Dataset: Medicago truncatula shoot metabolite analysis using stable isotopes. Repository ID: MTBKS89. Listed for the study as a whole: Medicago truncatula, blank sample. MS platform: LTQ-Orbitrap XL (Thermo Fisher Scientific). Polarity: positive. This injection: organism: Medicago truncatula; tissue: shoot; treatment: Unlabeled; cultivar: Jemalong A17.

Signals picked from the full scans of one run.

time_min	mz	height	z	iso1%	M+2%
32.03	1085.555	1.5e5	1	53	-
32.07	502.323	1.7e5	1	27	-
32.07	507.279	1.7e5	1	20	-
32.07	530.355	1.7e5	1	25	-
32.11	633.416	1.3e5	1	40	-
32.15	1087.570	6.8e5	1	59	19
32.15	809.433	1.1e5	-	-	-
32.19	826.460	3.4e5	1	42	10
32.23	498.292	4.0e5	1	23	-
32.23	475.216	3.7e5	1	22	-
32.27	1083.539	6.4e5	1	60	-
32.27	1029.528	4.1e5	1	53	19
32.27	244.191	2.2e5	-	-	-
32.27	357.246	1.7e5	1	22	-
32.34	590.355	5.7e5	1	34	-
32.34	346.223	1.5e5	1	24	-
32.34	618.386	1.0e5	-	-	-
32.34	595.310	1.0e5	-	-	-
32.38	465.234	5.1e5	1	23	-
32.38	510.292	4.5e5	1	30	-
32.38	487.216	3.5e5	1	20	-
32.38	447.223	2.7e5	1	21	-
32.38	341.251	1.5e5	-	-	-
32.42	271.061	2.3e5	1	18	-
32.42	404.265	1.6e5	-	-	-
32.42	343.267	1.6e5	-	-	-
32.46	436.255	2.9e5	1	18	-
32.52	210.047	2.4e5	2	20	-
32.52	484.254	1.1e5	1	28	-
32.52	253.102	1.1e5	2	29	-
32.54	978.550	6.3e5	1	51	13
32.54	505.198	4.9e5	1	26	16
32.54	249.061	3.3e5	1	9	-
32.54	105.613	2.6e5	-	-	-
32.54	224.081	2.5e5	2	19	-
32.54	719.345	2.4e5	2	85	-
32.54	971.438	2.1e5	1	53	18
32.54	334.275	2.0e5	1	26	-
32.54	952.466	2.0e5	2	83	-
32.54	977.456	1.8e5	1	50	16
32.54	497.115	1.7e5	-	-	-
32.54	479.104	1.6e5	-	-	-
32.54	231.050	1.5e5	-	-	-
32.54	486.223	1.3e5	2	80	-
32.54	771.261	1.3e5	1	49	-
32.54	105.725	1.2e5	-	-	-
32.54	121.069	1.2e5	-	-	-
32.54	287.038	1.0e5	-	-	-
32.57	484.288	3.6e5	1	22	-
32.60	484.260	2.6e5	1	30	-
32.60	599.303	2.3e5	1	25	-
32.60	484.294	1.8e5	1	43	-
32.60	484.248	1.2e5	-	-	-
32.60	175.119	1.2e5	-	-	-
32.60	464.099	1.2e5	-	-	-
32.63	186.957	1.2e5	-	-	-
32.63	511.214	1.1e5	-	-	-
32.63	158.962	9.8e4	-	-	-
32.66	269.045	4.0e5	1	16	-
32.66	470.261	3.5e5	1	18	-
32.77	590.355	2.0e5	1	33	-
32.81	482.261	4.7e5	1	24	-
32.85	362.218	3.1e5	1	18	-
32.93	364.270	1.6e5	1	18	-
32.93	288.217	1.4e5	1	21	-
32.93	514.287	1.2e5	1	25	-
32.97	941.513	1.3e5	1	54	-
32.97	824.466	1.0e5	1	49	36
33.05	102.128	3.7e5	-	-	-
33.09	318.280	1.9e5	-	-	-
33.09	958.539	1.1e5	1	50	-
33.12	812.481	6.4e5	1	47	11
33.12	840.512	3.4e5	1	47	13
33.12	795.454	2.6e5	1	45	13
33.12	817.436	1.2e5	1	49	-
33.15	609.245	2.1e5	1	26	-
33.15	571.298	1.6e5	1	30	-
33.15	615.261	1.4e5	1	28	-
33.18	510.292	2.0e5	1	25	-
33.18	316.285	1.0e5	-	-	-
33.25	392.265	2.1e5	1	18	-
33.29	102.128	4.4e5	-	-	-
33.29	492.224	1.9e5	1	28	-
33.33	520.255	1.1e5	1	32	-
33.41	489.232	5.6e5	1	23	-
33.45	390.249	1.2e5	1	24	-
33.49	380.255	1.7e5	1	27	-
33.56	116.174	2.7e5	-	-	-
33.56	121.180	2.5e5	-	-	-
33.56	121.292	1.6e5	-	-	-
33.56	116.285	1.5e5	-	-	-
33.56	1129.512	1.1e5	1	55	25
33.60	316.285	6.7e5	1	19	-
33.60	102.128	6.0e5	1	6	-
33.69	618.386	1.3e5	1	28	-
33.73	350.218	5.1e5	1	16	-
33.73	167.013	4.1e5	1	7	-
33.73	424.255	1.7e5	1	21	-
33.77	616.355	6.9e5	1	31	6
33.77	588.324	1.5e5	1	24	-
